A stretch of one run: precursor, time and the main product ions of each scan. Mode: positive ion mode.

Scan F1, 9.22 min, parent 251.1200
# mz | Abundance
237.078 | 1.90
233.087 | 11.80
223.908 | 1.87
222.994 | 100.00
221.025 | 1.19
218.980 | 17.99
217.160 | 1.76
215.188 | 1.21
209.052 | 4.52
207.112 | 6.57
206.131 | 1.32
204.996 | 15.54
190.984 | 4.24
177.051 | 1.51
175.093 | 1.23
147.057 | 3.44

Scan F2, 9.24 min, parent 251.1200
# mz | Abundance
237.085 | 2.28
233.089 | 13.00
223.020 | 100.00
218.944 | 18.73
217.130 | 1.60
208.977 | 3.41
207.014 | 5.16
206.158 | 1.30
205.028 | 16.13
190.963 | 4.33
167.097 | 1.14
147.128 | 3.76

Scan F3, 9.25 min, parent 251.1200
# mz | Abundance
237.026 | 1.73
233.220 | 10.63
223.989 | 1.18
223.002 | 100.00
221.159 | 1.53
218.994 | 17.93
217.168 | 1.44
215.267 | 1.14
209.015 | 3.68
207.043 | 4.38
206.203 | 2.30
205.016 | 14.20
193.192 | 1.56
190.962 | 6.09
175.102 | 1.21
147.102 | 3.84

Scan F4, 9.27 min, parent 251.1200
# mz | Abundance
236.925 | 1.97
234.116 | 1.89
233.156 | 9.64
224.001 | 1.90
223.037 | 100.00
219.002 | 14.01
215.175 | 1.09
209.069 | 3.54
207.000 | 3.15
206.158 | 1.73
205.031 | 13.06
191.008 | 4.28
177.123 | 1.16
166.081 | 2.30
147.194 | 2.48

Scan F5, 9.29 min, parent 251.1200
# mz | Abundance
237.044 | 1.59
234.238 | 2.39
233.110 | 8.53
223.018 | 100.00
219.013 | 13.62
208.924 | 4.11
207.111 | 3.47
205.090 | 12.51
194.971 | 1.37
190.990 | 3.90
166.187 | 4.49
147.140 | 3.06
110.112 | 4.11

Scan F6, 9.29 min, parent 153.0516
# mz | Abundance
139.008 | 8.18
136.064 | 6.00
135.045 | 70.36
125.076 | 34.11
124.059 | 2.61
123.016 | 2.91
122.096 | 1.36
121.049 | 100.00
111.073 | 15.59
109.099 | 7.24
107.092 | 16.59
97.051 | 4.81
93.095 | 11.11
83.065 | 5.12
79.092 | 2.19

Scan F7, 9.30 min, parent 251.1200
# mz | Abundance
237.048 | 2.00
234.109 | 3.63
233.121 | 8.60
223.030 | 100.00
219.006 | 16.72
215.049 | 1.70
209.008 | 4.24
207.023 | 4.61
206.088 | 1.98
204.973 | 10.07
191.038 | 4.53
178.130 | 2.59
166.100 | 5.27
147.148 | 2.83
110.075 | 3.81

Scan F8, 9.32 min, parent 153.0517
# mz | Abundance
139.116 | 9.87
136.094 | 3.23
135.084 | 81.45
125.068 | 39.82
124.115 | 1.16
122.117 | 2.60
121.042 | 100.00
112.132 | 1.92
109.116 | 7.77
107.107 | 19.26
93.102 | 7.57
83.060 | 6.08

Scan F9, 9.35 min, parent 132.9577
# mz | Abundance
119.007 | 2.17
116.142 | 1.63
115.105 | 3.21
105.048 | 15.50
101.011 | 56.15
89.973 | 3.88
88.990 | 100.00
88.026 | 7.57
87.078 | 13.43

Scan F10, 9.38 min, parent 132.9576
# mz | Abundance
119.015 | 2.24
116.150 | 1.40
114.962 | 5.94
105.050 | 16.47
103.049 | 1.81
101.004 | 72.31
97.037 | 1.31
91.122 | 2.77
90.088 | 2.93
88.979 | 100.00
88.037 | 6.87
87.062 | 14.23
86.064 | 9.16

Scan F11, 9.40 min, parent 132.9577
# mz | Abundance
119.044 | 1.79
116.134 | 1.39
115.073 | 5.30
105.118 | 22.35
103.076 | 1.33
101.046 | 70.31
91.058 | 3.11
90.004 | 2.87
89.007 | 100.00
88.074 | 8.89
86.104 | 8.73

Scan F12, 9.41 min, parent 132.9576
# mz | Abundance
119.049 | 1.99
115.147 | 5.04
106.126 | 1.18
105.088 | 21.14
101.064 | 76.95
91.108 | 3.55
90.010 | 3.39
88.997 | 100.00
88.085 | 6.86

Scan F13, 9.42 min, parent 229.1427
# mz | Abundance
212.175 | 2.25
211.153 | 100.00
202.100 | 1.40
201.101 | 4.21
199.117 | 1.14
197.158 | 5.00
193.155 | 12.95
187.223 | 2.23
186.148 | 1.58
185.148 | 2.54
183.146 | 2.56
169.162 | 1.00
153.169 | 1.16
147.092 | 44.07
141.140 | 3.61
129.102 | 38.23
111.094 | 4.28

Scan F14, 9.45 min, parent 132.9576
# mz | Abundance
118.954 | 1.58
115.131 | 2.08
105.076 | 20.48
101.027 | 80.32
97.049 | 2.28
91.093 | 2.30
90.084 | 1.74
88.984 | 100.00
87.055 | 15.81
73.068 | 1.09

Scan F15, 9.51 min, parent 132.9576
# mz | Abundance
119.065 | 1.95
116.152 | 1.16
115.103 | 5.14
105.059 | 21.67
101.025 | 67.53
97.105 | 1.49
91.101 | 2.21
90.014 | 3.74
88.937 | 100.00
87.993 | 5.95
87.038 | 16.80

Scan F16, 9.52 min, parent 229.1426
# mz | Abundance
211.759 | 3.02
211.110 | 100.00
201.220 | 2.49
199.111 | 2.13
197.133 | 6.35
193.085 | 11.65
187.101 | 2.36
186.079 | 1.06
185.025 | 2.07
183.160 | 2.59
181.101 | 5.14
173.059 | 1.85
147.069 | 49.10
141.053 | 4.05
129.101 | 41.38
117.082 | 1.08
111.081 | 6.93

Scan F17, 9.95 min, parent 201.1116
# mz | Abundance
187.155 | 1.09
184.029 | 2.01
183.061 | 100.00
173.064 | 13.40
170.986 | 4.07
169.040 | 13.34
165.125 | 2.33
159.062 | 4.26
158.173 | 1.20
157.069 | 4.51
155.063 | 6.67
153.088 | 1.39
147.066 | 6.61
141.105 | 1.18
129.067 | 98.29
111.111 | 32.76

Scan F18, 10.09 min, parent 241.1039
# mz | Abundance
226.076 | 11.93
223.147 | 73.73
222.226 | 26.71
213.062 | 35.84
211.098 | 19.62
209.102 | 100.00
208.168 | 7.79
205.115 | 13.44
199.094 | 13.23
198.142 | 7.81
197.001 | 22.52
195.111 | 23.27
194.108 | 10.71
185.152 | 14.04
181.092 | 30.13
180.093 | 19.91
179.163 | 9.36
171.215 | 6.63

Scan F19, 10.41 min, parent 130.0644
# mz | Abundance
126.139 | 1.95
115.083 | 1.90
112.118 | 10.50
110.126 | 3.75
100.103 | 4.18
98.136 | 8.19
85.017 | 6.99
84.073 | 100.00
74.098 | 22.07
57.962 | 1.14
57.064 | 1.48

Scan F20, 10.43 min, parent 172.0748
# mz | Abundance
155.142 | 6.94
154.103 | 19.69
145.084 | 1.39
144.114 | 3.31
140.105 | 2.19
130.983 | 1.73
130.087 | 100.00
126.133 | 1.44
116.059 | 1.48
102.108 | 2.75
90.121 | 1.51
55.017 | 39.06

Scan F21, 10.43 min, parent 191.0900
# mz | Abundance
173.077 | 100.00
172.068 | 28.20
163.109 | 1.04
161.041 | 1.24
131.091 | 89.06
130.118 | 57.18

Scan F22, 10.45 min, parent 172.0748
# mz | Abundance
155.070 | 6.81
154.057 | 16.94
144.115 | 4.00
140.087 | 2.35
131.049 | 1.22
130.052 | 100.00
116.128 | 1.08
89.105 | 3.34
55.022 | 40.11

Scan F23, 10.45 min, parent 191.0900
# mz | Abundance
173.089 | 100.00
172.086 | 29.52
131.091 | 87.55
130.084 | 53.08

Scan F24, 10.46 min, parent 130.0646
# mz | Abundance
98.036 | 5.22
97.058 | 7.31
87.042 | 24.00
86.025 | 25.34
85.108 | 23.95
84.116 | 100.00
75.063 | 13.01
70.017 | 12.16

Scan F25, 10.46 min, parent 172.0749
# mz | Abundance
155.119 | 6.62
154.081 | 18.58
145.095 | 1.35
144.080 | 2.51
140.068 | 1.49
131.024 | 1.57
130.090 | 100.00
102.126 | 2.18
90.117 | 1.36
89.114 | 2.53
54.981 | 38.21

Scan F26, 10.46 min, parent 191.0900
# mz | Abundance
173.086 | 100.00
172.051 | 28.66
131.070 | 91.80
130.092 | 48.90

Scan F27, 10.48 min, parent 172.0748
# mz | Abundance
155.169 | 5.32
154.076 | 17.20
144.108 | 2.59
140.095 | 1.28
131.108 | 1.88
130.052 | 100.00
89.125 | 2.01
88.050 | 3.46
54.988 | 38.79

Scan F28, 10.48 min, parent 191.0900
# mz | Abundance
173.048 | 100.00
172.096 | 21.67
163.112 | 1.10
131.073 | 92.19
130.069 | 45.24

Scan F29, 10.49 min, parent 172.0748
# mz | Abundance
155.085 | 9.16
154.098 | 16.65
145.071 | 1.56
144.079 | 2.12
140.072 | 1.28
131.116 | 2.10
130.091 | 100.00
88.114 | 3.98
55.010 | 39.70

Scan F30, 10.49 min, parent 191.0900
# mz | Abundance
173.086 | 100.00
172.082 | 32.67
161.053 | 1.74
131.100 | 96.83
130.105 | 55.37

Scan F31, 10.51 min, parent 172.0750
# mz | Abundance
155.141 | 10.14
154.126 | 19.20
145.116 | 1.15
144.192 | 2.35
140.152 | 2.39
131.114 | 3.29
130.098 | 100.00
55.033 | 34.72

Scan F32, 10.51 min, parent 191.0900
# mz | Abundance
173.098 | 100.00
172.085 | 27.73
161.122 | 1.34
131.102 | 88.77
130.122 | 51.12

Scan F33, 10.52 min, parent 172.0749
# mz | Abundance
155.141 | 8.26
154.077 | 13.87
145.050 | 1.65
144.185 | 2.84
140.043 | 2.10
131.168 | 2.16
130.099 | 100.00
116.152 | 1.21
55.018 | 32.76

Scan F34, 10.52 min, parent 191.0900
# mz | Abundance
173.125 | 100.00
172.115 | 28.30
161.046 | 1.40
131.133 | 92.82
130.134 | 49.29

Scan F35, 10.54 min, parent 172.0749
# mz | Abundance
155.105 | 9.77
154.122 | 15.61
145.071 | 1.31
144.160 | 2.41
140.128 | 2.17
130.090 | 100.00
89.091 | 4.15
55.020 | 28.54

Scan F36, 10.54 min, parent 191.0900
# mz | Abundance
173.115 | 100.00
172.121 | 36.11
161.007 | 1.44
131.123 | 94.63
130.156 | 56.01

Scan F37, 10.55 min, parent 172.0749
# mz | Abundance
155.106 | 14.16
154.080 | 21.09
145.145 | 2.78
144.182 | 2.68
140.033 | 1.12
131.080 | 3.10
130.063 | 100.00
116.140 | 1.10
102.126 | 2.35
90.103 | 1.51
89.095 | 4.21
88.113 | 4.62
72.102 | 1.15
55.015 | 36.11

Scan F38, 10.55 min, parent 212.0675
# mz | Abundance
197.142 | 4.72
196.095 | 8.43
195.153 | 17.46
194.175 | 87.01
193.073 | 34.72
184.168 | 16.20
183.141 | 25.51
182.173 | 6.69
181.226 | 34.13
180.101 | 17.55
176.212 | 7.30
175.059 | 16.75
168.056 | 100.00
165.068 | 7.90
147.194 | 9.52
142.160 | 6.63
130.047 | 8.14
127.127 | 23.25

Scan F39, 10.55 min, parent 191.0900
# mz | Abundance
173.075 | 100.00
172.106 | 32.18
160.848 | 1.57
131.104 | 92.14
130.093 | 53.56

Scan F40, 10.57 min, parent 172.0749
# mz | Abundance
155.185 | 9.45
154.126 | 19.40
144.164 | 3.28
131.091 | 1.88
130.119 | 100.00
90.128 | 2.38
72.079 | 1.04
55.028 | 36.08

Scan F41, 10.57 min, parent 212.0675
# mz | Abundance
197.200 | 6.02
195.155 | 18.08
194.108 | 100.00
193.043 | 34.52
184.216 | 20.37
183.118 | 11.49
182.115 | 5.00
181.107 | 30.91
180.188 | 19.73
179.183 | 11.05
175.191 | 14.48
169.173 | 9.97
168.121 | 84.57
167.149 | 5.00
166.203 | 12.74
153.150 | 13.90
128.066 | 5.71
127.131 | 12.41

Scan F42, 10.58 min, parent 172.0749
# mz | Abundance
155.065 | 9.99
154.031 | 20.15
145.095 | 1.81
144.175 | 1.59
139.962 | 2.15
137.091 | 1.53
130.074 | 100.00
116.140 | 1.39
55.011 | 37.26

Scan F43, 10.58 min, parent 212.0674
# mz | Abundance
197.214 | 9.69
195.049 | 14.61
194.090 | 100.00
193.094 | 44.95
186.122 | 27.54
184.103 | 11.79
183.158 | 17.24
181.205 | 21.12
180.144 | 14.07
179.103 | 17.05
176.164 | 15.43
175.165 | 8.98
169.091 | 9.67
168.036 | 68.75
167.125 | 8.28
154.203 | 8.07
152.153 | 16.97
144.161 | 11.19

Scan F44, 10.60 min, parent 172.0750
# mz | Abundance
155.180 | 8.30
154.122 | 13.75
140.174 | 1.29
130.126 | 100.00
89.127 | 5.21
55.055 | 34.94

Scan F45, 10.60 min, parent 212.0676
# mz | Abundance
196.139 | 6.43
195.180 | 22.22
194.084 | 100.00
193.071 | 41.41
184.206 | 12.79
183.207 | 17.82
181.207 | 15.92
180.072 | 10.19
179.146 | 7.75
177.142 | 11.55
170.097 | 6.20
169.149 | 8.87
168.136 | 72.41
166.101 | 6.46
154.134 | 7.91
138.101 | 5.93
129.068 | 6.01
109.151 | 9.95

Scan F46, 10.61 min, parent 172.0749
# mz | Abundance
155.071 | 6.81
154.058 | 17.32
145.126 | 2.36
144.138 | 2.16
131.072 | 3.25
130.106 | 100.00
116.154 | 2.46
55.014 | 38.62

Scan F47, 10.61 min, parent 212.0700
# mz | Abundance
197.108 | 6.93
195.999 | 7.39
195.118 | 18.81
194.111 | 73.78
193.191 | 28.34
186.161 | 15.36
184.144 | 9.61
181.101 | 18.81
179.171 | 6.04
175.134 | 9.95
170.206 | 10.22
169.170 | 13.10
168.200 | 100.00
166.121 | 13.48
165.188 | 6.64
163.876 | 9.75
142.137 | 9.45
128.137 | 7.44

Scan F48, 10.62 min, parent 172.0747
# mz | Abundance
155.132 | 9.60
154.072 | 13.15
144.170 | 1.78
140.117 | 3.38
131.061 | 2.29
130.087 | 100.00
55.018 | 37.48

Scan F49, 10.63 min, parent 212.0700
# mz | Abundance
197.212 | 15.83
195.149 | 23.97
194.217 | 100.00
193.048 | 32.98
184.235 | 21.36
183.081 | 25.46
181.173 | 24.04
180.083 | 27.03
179.105 | 12.87
177.142 | 6.87
169.105 | 7.24
168.087 | 95.51
165.992 | 14.99
148.179 | 6.82
143.973 | 18.66
133.113 | 8.65
129.136 | 8.65
127.142 | 8.14

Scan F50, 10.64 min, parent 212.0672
# mz | Abundance
197.131 | 12.63
196.096 | 9.16
195.107 | 24.19
194.131 | 100.00
193.117 | 40.01
186.066 | 9.43
184.118 | 11.54
183.127 | 10.67
180.124 | 5.82
179.221 | 6.38
176.111 | 6.48
175.065 | 8.11
170.137 | 6.79
168.069 | 68.55
152.166 | 7.47
139.162 | 6.37
131.079 | 6.70
127.081 | 5.66

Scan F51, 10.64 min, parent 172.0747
# mz | Abundance
155.192 | 9.17
154.084 | 17.61
145.135 | 1.70
144.184 | 3.00
140.112 | 3.18
131.020 | 2.16
130.084 | 100.00
116.154 | 1.38
102.116 | 1.69
90.123 | 3.49
89.051 | 4.33
88.088 | 4.30
55.049 | 33.89

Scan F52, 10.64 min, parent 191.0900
# mz | Abundance
173.084 | 100.00
172.088 | 30.13
160.949 | 2.46
131.084 | 88.57
130.122 | 54.79

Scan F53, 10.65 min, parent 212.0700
# mz | Abundance
195.145 | 12.77
194.080 | 84.86
193.122 | 30.20
186.150 | 10.49
184.112 | 22.64
183.215 | 23.83
180.116 | 13.01
179.058 | 3.52
176.070 | 5.52
169.185 | 9.61
168.098 | 100.00
167.106 | 6.34
166.206 | 25.10
147.034 | 5.66
141.849 | 5.65
128.138 | 12.22
127.095 | 11.60
111.092 | 7.24

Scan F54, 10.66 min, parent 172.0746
# mz | Abundance
155.155 | 9.33
154.090 | 15.83
145.148 | 2.03
144.138 | 3.26
131.127 | 2.20
130.077 | 100.00
55.007 | 34.18

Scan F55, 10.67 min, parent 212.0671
# mz | Abundance
197.048 | 14.99
196.153 | 10.52
195.123 | 42.02
194.076 | 100.00
193.089 | 17.63
186.064 | 7.32
184.148 | 6.16
181.100 | 18.47
180.036 | 13.57
179.095 | 5.24
177.081 | 38.06
169.161 | 8.78
168.067 | 86.57
167.174 | 5.30
155.162 | 6.04
154.136 | 12.71
141.101 | 6.84
127.077 | 10.31

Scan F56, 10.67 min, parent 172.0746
# mz | Abundance
155.125 | 16.05
154.101 | 23.41
145.073 | 2.29
144.107 | 2.92
140.047 | 4.02
131.131 | 2.74
130.087 | 100.00
129.137 | 1.35
126.086 | 1.90
54.989 | 36.72

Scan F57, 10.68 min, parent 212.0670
# mz | Abundance
197.182 | 15.73
195.189 | 68.85
194.080 | 100.00
193.091 | 16.04
186.160 | 6.32
184.214 | 17.97
183.128 | 14.69
181.100 | 11.64
180.192 | 5.51
177.089 | 33.18
169.096 | 12.81
168.017 | 61.04
167.165 | 10.45
159.118 | 14.77
151.077 | 5.00
149.154 | 8.99
126.993 | 8.37
97.128 | 5.02

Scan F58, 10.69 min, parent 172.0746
# mz | Abundance
155.182 | 7.84
154.083 | 19.42
145.173 | 2.25
144.182 | 2.52
140.164 | 2.39
131.102 | 4.16
130.117 | 100.00
126.088 | 1.11
116.129 | 1.29
55.020 | 30.64

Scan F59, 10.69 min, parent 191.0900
# mz | Abundance
173.106 | 100.00
172.099 | 22.42
163.084 | 1.23
160.969 | 2.94
148.109 | 1.35
131.090 | 83.54
130.101 | 42.29

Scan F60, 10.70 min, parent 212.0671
# mz | Abundance
197.155 | 15.62
196.061 | 7.83
195.115 | 100.00
194.123 | 89.79
193.100 | 15.53
184.186 | 7.74
181.091 | 9.75
177.137 | 39.16
176.185 | 12.70
175.076 | 10.31
168.065 | 55.32
159.146 | 15.44
157.018 | 5.21
148.178 | 6.17
128.127 | 6.99
127.123 | 6.73
111.119 | 5.61
110.135 | 7.26

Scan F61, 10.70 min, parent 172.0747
# mz | Abundance
155.112 | 12.62
154.074 | 16.80
145.141 | 1.75
144.172 | 3.20
140.085 | 2.98
131.149 | 2.35
130.062 | 100.00
116.124 | 3.88
94.945 | 1.34
88.063 | 7.04
54.978 | 33.15

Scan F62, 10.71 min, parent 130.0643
# mz | Abundance
114.100 | 76.95
111.127 | 100.00
86.032 | 49.27
69.090 | 33.54

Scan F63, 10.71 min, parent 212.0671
# mz | Abundance
196.243 | 6.49
195.149 | 81.05
194.090 | 100.00
193.143 | 21.02
184.195 | 8.91
182.122 | 5.80
180.155 | 14.29
177.137 | 53.12
170.114 | 9.61
169.161 | 10.13
168.053 | 59.91
167.204 | 7.23
166.140 | 8.34
159.206 | 18.49
154.093 | 10.56
149.082 | 20.68
135.119 | 15.64
127.116 | 10.27

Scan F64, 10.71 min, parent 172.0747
# mz | Abundance
155.203 | 10.99
154.107 | 14.71
145.098 | 3.23
144.145 | 3.56
141.049 | 2.01
140.104 | 3.74
130.094 | 100.00
126.132 | 1.77
116.079 | 2.85
90.107 | 2.04
88.088 | 7.84
56.057 | 1.01
54.999 | 29.05

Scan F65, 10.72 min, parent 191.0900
# mz | Abundance
173.096 | 100.00
172.101 | 25.10
163.121 | 1.44
161.005 | 3.95
131.103 | 89.99
130.124 | 47.71

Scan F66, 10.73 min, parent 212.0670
# mz | Abundance
197.904 | 4.40
197.078 | 7.76
195.091 | 100.00
194.126 | 89.16
193.018 | 14.03
186.121 | 4.53
184.140 | 9.23
183.188 | 7.26
182.112 | 10.49
180.206 | 7.43
177.169 | 51.32
170.128 | 8.41
168.064 | 41.58
167.098 | 10.58
166.140 | 6.40
154.195 | 5.71
149.084 | 24.55
111.121 | 4.56

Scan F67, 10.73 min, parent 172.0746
# mz | Abundance
158.117 | 2.60
155.076 | 18.51
154.034 | 20.01
145.105 | 3.29
144.182 | 4.41
143.094 | 1.13
141.165 | 1.02
140.026 | 9.48
131.127 | 2.88
130.090 | 100.00
102.076 | 6.11
89.127 | 7.59
88.078 | 12.96
56.026 | 1.07
54.981 | 41.55

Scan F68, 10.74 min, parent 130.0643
# mz | Abundance
113.074 | 48.05
103.114 | 62.30
90.974 | 22.79
89.077 | 63.62
87.084 | 100.00
85.968 | 20.34
85.079 | 42.07
83.116 | 62.45

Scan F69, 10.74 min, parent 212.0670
# mz | Abundance
197.123 | 5.26
196.081 | 9.77
195.149 | 100.00
194.112 | 91.89
193.197 | 13.48
184.200 | 10.17
183.187 | 9.32
181.164 | 8.74
180.057 | 9.99
177.169 | 36.04
175.212 | 8.31
169.162 | 15.27
168.054 | 38.38
166.118 | 9.55
159.191 | 16.44
155.143 | 5.89
142.110 | 5.96
135.123 | 5.06

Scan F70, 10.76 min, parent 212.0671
# mz | Abundance
197.159 | 12.95
196.130 | 4.03
195.110 | 48.32
194.132 | 100.00
193.165 | 11.48
184.191 | 11.58
183.214 | 7.66
180.184 | 4.04
177.177 | 22.89
176.192 | 4.29
169.093 | 8.47
168.090 | 21.35
166.198 | 7.48
159.186 | 10.78
154.182 | 3.37
149.170 | 14.48
128.127 | 3.45
127.140 | 4.78

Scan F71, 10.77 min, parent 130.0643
# mz | Abundance
113.136 | 17.19
103.074 | 6.98
102.142 | 100.00
100.993 | 7.34
97.107 | 15.81
88.988 | 14.66
87.072 | 54.10
86.062 | 19.89
85.084 | 6.17
74.082 | 36.21
58.078 | 4.82

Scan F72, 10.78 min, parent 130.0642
# mz | Abundance
113.092 | 5.52
110.080 | 3.07
97.996 | 14.42
93.095 | 9.16
90.910 | 10.19
87.980 | 3.37
87.021 | 28.49
86.069 | 26.20
84.031 | 100.00

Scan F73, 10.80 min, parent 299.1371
# mz | Abundance
284.174 | 29.35
282.195 | 16.24
281.204 | 10.22
272.186 | 12.00
271.213 | 100.00
257.184 | 17.09
256.179 | 9.27
255.208 | 18.44
254.171 | 17.40
240.168 | 20.50
239.174 | 18.96
238.186 | 6.98
227.137 | 6.32
226.133 | 14.38
225.103 | 6.85
212.153 | 7.14
211.103 | 5.53
198.115 | 7.07

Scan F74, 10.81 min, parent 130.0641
# mz | Abundance
112.089 | 99.46
110.115 | 12.08
103.097 | 25.61
98.992 | 49.85
98.087 | 27.34
97.065 | 13.78
90.078 | 7.29
88.904 | 13.79
87.063 | 100.00
86.096 | 29.86
85.022 | 18.02
74.107 | 50.83
69.085 | 5.80

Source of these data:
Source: Homo sapiens
Instrument: LTQ Orbitrap Velos (Thermo Scientific)
Study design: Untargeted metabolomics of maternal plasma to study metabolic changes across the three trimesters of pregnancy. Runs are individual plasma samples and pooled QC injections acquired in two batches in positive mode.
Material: maternal plasma
Study: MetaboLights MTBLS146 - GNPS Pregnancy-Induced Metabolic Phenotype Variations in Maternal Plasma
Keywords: Homo sapiens
Repository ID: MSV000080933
